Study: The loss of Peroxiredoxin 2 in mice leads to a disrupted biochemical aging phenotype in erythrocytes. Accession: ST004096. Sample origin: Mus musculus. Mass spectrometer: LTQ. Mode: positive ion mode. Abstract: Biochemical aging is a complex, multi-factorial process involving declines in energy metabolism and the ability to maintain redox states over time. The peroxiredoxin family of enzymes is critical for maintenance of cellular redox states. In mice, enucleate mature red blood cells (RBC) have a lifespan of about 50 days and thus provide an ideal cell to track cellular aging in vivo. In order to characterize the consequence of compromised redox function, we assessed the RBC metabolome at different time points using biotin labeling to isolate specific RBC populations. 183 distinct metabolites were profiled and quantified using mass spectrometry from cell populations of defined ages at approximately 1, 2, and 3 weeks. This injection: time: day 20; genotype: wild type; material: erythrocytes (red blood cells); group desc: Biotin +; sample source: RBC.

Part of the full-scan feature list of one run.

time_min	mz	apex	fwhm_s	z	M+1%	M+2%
2.96	318.1	3.3e4	2	1	24	-
2.96	266.0	2.5e4	3	-	-	-
2.96	372.1	1.5e4	3	1	33	-
2.96	305.9	1.5e4	3	-	-	-
2.96	345.9	1.5e4	2	-	-	-
2.96	376.2	1.4e4	3	-	-	-
2.96	317.3	1.2e4	3	-	-	-
2.96	303.3	1.2e4	3	-	-	-
2.96	585.8	1.1e4	2	-	-	-
2.96	275.1	1.0e4	5	-	-	-
2.96	609.7	8.5e3	3	-	-	-
2.96	510.7	8.4e3	3	-	-	-
2.96	362.7	7.7e3	2	-	-	-
2.96	788.6	6.8e3	3	-	-	-
2.96	594.1	6.8e3	2	1	43	-
2.97	329.9	2.8e4	20	-	-	-
2.97	329.4	1.3e4	4	-	-	-
2.97	350.0	8.5e3	4	-	-	-
2.97	445.1	6.8e3	3	-	-	-
2.97	414.1	6.6e3	4	-	-	-
2.98	216.1	2.9e4	4	-	-	-
2.98	232.1	2.3e4	5	-	-	-
2.98	215.1	2.3e4	13	-	-	-
2.98	312.3	7.4e3	3	-	-	-
2.99	219.1	2.9e4	3	-	-	-
2.99	437.4	7.6e3	1	1	36	-
3.00	142.2	4.4e4	2	-	-	-
3.00	213.1	2.6e4	3	-	-	-
3.00	410.5	1.1e4	5	-	-	-
3.00	315.2	8.9e3	5	-	-	-
3.00	413.2	6.7e3	13	-	-	-
3.00	207.1	2.2e4	13	-	-	-
3.00	410.9	2.0e4	7	-	-	-
3.00	141.2	1.3e4	13	-	-	-
3.00	409.7	8.1e3	9	-	-	-
3.00	327.1	7.8e3	4	-	-	-
3.00	515.0	7.1e3	2	-	-	-
3.00	420.1	7.0e3	11	-	-	-
3.01	280.1	2.7e4	4	-	-	-
3.01	238.1	9.9e3	7	-	-	-
3.02	278.3	1.7e4	12	-	-	-
3.02	460.2	1.0e4	2	1	37	21
3.03	320.2	6.8e3	3	-	-	-
3.03	100.2	3.0e4	48	-	-	-
3.03	138.2	1.6e4	13	-	-	-
3.03	228.1	1.2e4	13	-	-	-
3.03	113.2	1.0e4	22	-	-	-
3.03	293.2	8.3e3	7	-	-	-
3.05	409.8	1.1e4	4	-	-	-
3.05	316.1	6.3e3	8	-	-	-
3.06	253.1	8.8e3	7	-	-	-
3.06	260.0	1.2e4	10	-	-	-
3.06	407.8	7.3e3	2	-	-	-
3.06	805.5	6.7e3	4	1	40	-
3.09	411.3	2.5e4	10	-	-	-
3.10	416.2	1.5e4	2	-	-	-
3.11	563.1	5.0e4	2	1	31	10
3.11	321.1	1.1e4	3	-	-	-
3.11	303.1	6.8e3	3	-	-	-
3.11	322.1	6.7e3	4	-	-	-
3.12	340.1	9.6e3	2	-	-	-
3.12	254.1	6.9e3	11	-	-	-
3.13	490.2	5.4e4	2	1	26	-
3.13	410.3	1.4e4	11	-	-	-
3.13	122.2	9.0e3	10	-	-	-
3.13	408.4	8.5e3	6	-	-	-
3.13	267.1	8.2e3	13	-	-	-
3.13	349.2	6.5e3	5	-	-	-
3.13	210.0	5.6e4	3	-	-	-
3.13	227.0	2.1e4	3	-	-	-
3.13	338.1	9.9e3	2	-	-	-
3.13	264.1	8.5e3	4	-	-	-
3.14	233.2	1.5e4	3	-	-	-
3.14	243.1	1.1e4	10	-	-	-
3.14	504.2	9.9e3	2	-	-	-
3.14	298.1	7.2e3	2	-	-	-
3.14	390.3	6.3e3	7	-	-	-
3.16	193.2	1.8e4	12	-	-	-
3.16	465.2	7.5e3	3	1	44	-
3.16	372.1	6.9e3	3	-	-	-
3.17	262.2	4.0e4	2	-	-	-
3.17	248.1	3.4e4	3	-	-	-
3.17	462.0	1.1e4	3	-	-	-
3.17	345.9	1.1e4	4	-	-	-
3.17	470.6	1.1e4	3	1	42	-
3.17	339.1	9.3e3	3	-	-	-
3.17	503.2	6.4e3	4	-	-	-
3.18	348.0	5.3e4	2	1	24	8
3.18	563.1	3.3e4	2	1	45	16
3.18	327.0	1.9e4	2	-	-	-
3.18	319.1	1.6e4	2	-	-	-
3.18	317.1	1.3e4	4	-	-	-
3.18	428.1	9.7e3	2	-	-	-
3.18	333.0	9.5e3	4	-	-	-
3.18	497.3	8.5e3	4	-	-	-
3.18	296.3	7.8e3	4	-	-	-
3.18	583.6	6.7e3	4	1	46	-
3.18	255.1	2.2e4	3	-	-	-
3.18	281.0	1.5e4	3	-	-	-
3.18	632.9	1.5e4	3	1	32	-
